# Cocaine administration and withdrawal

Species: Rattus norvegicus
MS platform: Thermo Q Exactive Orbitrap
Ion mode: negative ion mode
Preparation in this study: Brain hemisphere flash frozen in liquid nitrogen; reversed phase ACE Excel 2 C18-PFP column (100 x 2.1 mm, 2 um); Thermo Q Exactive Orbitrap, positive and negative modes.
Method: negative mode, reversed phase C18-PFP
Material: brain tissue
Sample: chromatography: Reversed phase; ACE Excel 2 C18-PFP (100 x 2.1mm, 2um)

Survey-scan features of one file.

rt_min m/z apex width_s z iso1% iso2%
0.79 239.2 9.7e3 4 - - -
0.79 313.1 6.4e3 3 - - -
0.79 691.2 6.0e3 3 - - -
0.80 485.0 2.2e4 3 - - -
0.80 262.1 1.0e4 2 - - -
0.81 425.1 3.2e4 4 - - -
0.81 256.2 2.9e4 2 1 20 -
0.81 601.2 2.4e4 4 1 25 -
0.81 335.2 2.4e4 2 1 18 -
0.81 845.1 1.5e4 3 1 47 -
0.81 760.1 1.1e4 2 1 34 19
0.81 950.3 7.7e3 2 - - -
0.81 718.8 7.1e3 3 - - -
0.81 685.3 6.9e3 2 - - -
0.81 85.0 5.7e3 2 - - -
0.81 892.8 2.0e4 2 1 48 -
0.81 564.8 9.4e3 2 - - -
0.81 201.2 8.7e3 3 - - -
0.81 181.1 7.6e3 2 - - -
0.81 445.2 5.9e3 4 - - -
0.82 743.2 6.5e3 2 - - -
0.83 325.1 1.3e4 2 1 30 -
0.83 292.1 9.9e3 2 1 31 -
0.83 770.2 7.3e3 3 1 41 29
0.83 194.1 6.2e3 5 - - -
0.83 288.2 6.0e3 3 - - -
0.84 197.1 2.4e4 2 1 12 -
0.84 196.1 1.6e4 2 - - -
0.84 647.1 1.3e4 2 1 32 -
0.84 215.1 1.4e4 2 - - -
0.84 236.1 1.2e4 2 - - -
0.84 932.2 8.1e3 2 1 32 -
0.84 422.2 7.4e3 2 - - -
0.84 125.1 7.0e3 2 - - -
0.84 354.1 6.4e3 2 - - -
0.85 359.1 1.9e4 2 1 25 -
0.85 839.2 9.8e3 7 1 47 25
0.85 820.2 6.7e3 6 1 47 21
0.85 781.9 6.3e3 2 1 44 -
0.86 763.2 2.1e4 8 - - -
0.86 208.1 2.1e4 3 1 17 11
0.86 710.9 1.8e4 3 1 29 12
0.86 874.0 1.5e4 2 1 30 26
0.86 605.0 1.1e4 2 1 29 -
0.86 276.1 7.7e3 2 - - -
0.87 455.9 1.3e4 2 1 19 7
0.87 545.3 5.8e3 2 - - -
0.87 386.9 3.2e4 2 1 22 -
0.87 262.0 1.4e4 2 - - -
0.87 533.8 9.0e3 2 - - -
0.87 413.9 8.0e3 1 - - -
0.87 245.1 7.7e3 2 - - -
0.87 172.1 6.9e3 3 - - -
0.87 303.0 5.6e3 1 - - -
0.88 651.0 5.7e3 2 1 22 -
0.89 318.2 8.4e3 2 - - -
0.89 513.2 6.6e3 2 1 20 -
0.90 831.1 1.4e4 2 1 48 16
0.90 237.1 5.6e3 5 - - -
0.91 461.1 1.2e4 4 - - -
0.91 540.2 1.1e4 2 1 25 -
0.91 199.1 1.0e4 3 - - -
0.91 587.1 8.8e3 3 1 27 -
0.91 764.2 5.7e3 8 - - -
0.92 612.2 2.9e4 2 1 29 10
0.92 333.1 9.5e3 2 - - -
0.92 647.1 8.7e3 2 1 35 -
0.92 222.1 7.7e3 3 - - -
0.93 346.2 7.8e3 3 1 34 19
0.93 228.1 7.1e3 2 - - -
0.94 265.1 2.3e4 2 - - -
0.94 309.2 9.7e3 2 - - -
0.94 294.1 9.3e3 3 - - -
0.94 352.0 6.1e3 2 - - -
0.95 867.1 1.6e4 3 1 35 22
0.95 357.1 1.3e4 2 - - -
0.95 263.1 1.3e4 2 1 16 -
0.95 949.2 1.1e4 2 1 38 -
0.95 205.0 1.2e4 2 - - -
0.95 441.3 5.9e3 5 1 33 -
0.96 123.0 2.7e4 2 - - -
0.96 305.1 2.2e4 2 1 9 -
0.96 167.1 1.9e4 2 - - -
0.96 187.1 1.1e4 2 - - -
0.96 589.1 8.1e3 2 1 21 12
0.96 502.0 7.5e3 2 - - -
0.97 245.2 2.5e4 2 1 12 -
0.97 372.1 2.2e4 2 1 22 -
0.97 487.2 5.8e3 3 1 35 -
0.99 243.1 2.0e4 2 1 20 -
0.99 413.1 1.8e4 7 - - -
0.99 414.0 9.4e3 2 - - -
0.99 767.0 8.7e3 6 1 51 20
0.99 363.0 3.3e4 2 1 18 -
0.99 255.2 1.7e4 4 - - -
0.99 342.2 1.6e4 2 1 13 -
0.99 872.8 1.1e4 3 1 58 15
0.99 163.1 6.6e3 3 - - -
1.00 147.0 2.9e4 3 - - -
1.00 975.9 6.1e3 2 - - -
1.01 249.1 8.8e3 3 - - -
1.02 262.1 9.3e3 2 - - -
1.02 230.2 9.1e3 2 - - -
1.02 501.2 7.1e3 3 - - -
1.03 303.0 2.1e4 2 1 15 -
1.03 150.1 1.3e4 4 - - -
1.03 300.1 9.3e3 3 1 34 -
1.03 195.1 6.3e3 2 - - -
1.03 446.0 5.9e3 3 - - -
1.04 631.1 2.1e4 2 1 34 25
1.04 397.1 1.9e4 2 1 15 10
1.04 447.1 1.4e4 2 1 36 13
1.04 154.1 9.1e3 3 - - -
1.04 245.1 7.7e3 2 - - -
1.05 978.3 3.3e4 3 - - -
1.05 253.0 2.6e4 3 - - -
1.05 121.0 2.3e4 4 - - -
1.05 925.2 1.8e4 11 1 48 17
1.05 271.0 1.0e4 3 1 24 -
1.05 729.2 8.1e3 3 1 33 26
1.05 628.2 5.6e3 4 - - -
1.05 145.1 1.9e4 2 - - -
1.05 217.0 1.2e4 4 - - -
1.05 976.0 1.1e4 2 1 55 -
1.05 402.1 7.3e3 2 1 33 -
1.05 533.2 6.0e3 3 1 16 -
1.06 242.0 1.6e4 2 - - -
1.08 165.0 2.6e4 6 - - -
1.08 254.1 1.6e4 3 - - -
1.09 849.0 6.2e3 5 1 42 -
1.10 665.1 7.1e3 3 - - -
1.11 299.1 2.5e4 3 - - -
1.11 309.2 7.4e3 2 - - -
1.12 286.1 9.2e3 2 - - -
1.13 355.1 2.6e4 2 1 23 -
1.13 632.1 1.6e4 2 1 37 8
1.13 168.1 1.3e4 2 - - -
1.13 322.2 9.2e3 2 1 23 -
1.13 346.1 8.5e3 2 1 29 7
1.13 276.1 2.9e4 4 - - -
1.13 577.2 2.6e4 3 1 26 8
1.13 553.0 8.9e3 4 1 27 12
1.14 542.2 5.8e3 3 1 27 -
1.15 233.0 2.0e4 2 1 12 19
1.18 494.1 3.3e4 3 1 47 6
1.18 929.1 9.7e3 2 1 40 17
1.18 495.4 8.6e3 4 1 23 18
1.18 187.1 6.1e3 2 - - -
1.19 216.1 9.1e3 2 - - -
1.20 358.1 2.2e4 3 1 34 14
1.20 413.2 9.4e3 3 1 25 -
1.20 316.0 5.7e3 2 1 33 -
1.23 191.1 9.7e3 3 - - -
1.23 446.3 6.4e3 5 - - -
1.24 329.1 9.8e3 4 - - -
1.24 277.1 7.2e3 5 - - -
1.25 236.1 1.5e4 4 - - -
1.25 162.1 6.6e3 3 - - -
1.25 205.1 5.8e3 5 - - -
1.26 466.0 1.7e4 3 1 22 -
1.27 993.2 7.1e3 3 - - -
1.28 494.3 2.0e4 6 1 17 10
1.28 461.2 9.6e3 2 1 20 19
1.28 230.2 8.1e3 3 - - -
1.29 243.1 1.5e4 3 - - -
1.30 575.1 2.9e4 4 - - -
1.30 575.8 2.3e4 4 - - -
1.30 335.0 7.0e3 2 - - -
1.30 215.1 1.3e4 2 1 8 -
1.30 275.2 7.0e3 2 - - -
1.31 398.2 2.4e4 2 - - -
1.31 137.0 1.1e4 2 - - -
1.31 504.3 8.5e3 2 - - -
1.31 598.5 6.9e3 2 1 13 -
1.32 273.1 2.1e4 2 1 21 -
1.32 582.3 7.7e3 2 1 20 -
1.32 499.2 7.3e3 2 1 34 16
1.32 491.2 6.8e3 2 1 26 -
1.32 510.0 5.7e3 2 1 28 -
1.33 656.3 3.4e4 2 1 29 3
1.33 370.1 2.4e4 2 1 22 9
1.34 738.3 2.0e4 1 - - -
1.34 760.1 8.8e3 2 1 69 -
1.34 556.4 7.6e3 3 - - -
1.35 841.2 3.0e4 2 1 17 11
1.35 224.1 2.6e4 2 1 24 -
1.35 188.1 2.0e4 2 1 13 -
1.35 503.1 1.2e4 2 1 18 30
1.35 116.1 8.4e3 2 - - -
1.35 148.1 8.3e3 2 - - -
1.35 581.3 8.0e3 2 - - -
1.35 379.2 6.2e3 2 1 25 -
1.35 858.1 5.5e3 2 1 71 -
1.36 401.2 3.5e4 2 1 21 6
1.36 266.2 2.8e4 2 1 18 -
1.36 399.1 1.6e4 2 - - -
1.36 922.2 1.6e4 3 1 27 -
1.36 957.8 1.1e4 2 - - -
1.37 274.1 1.6e4 2 1 27 -
1.37 358.1 1.3e4 2 1 21 -
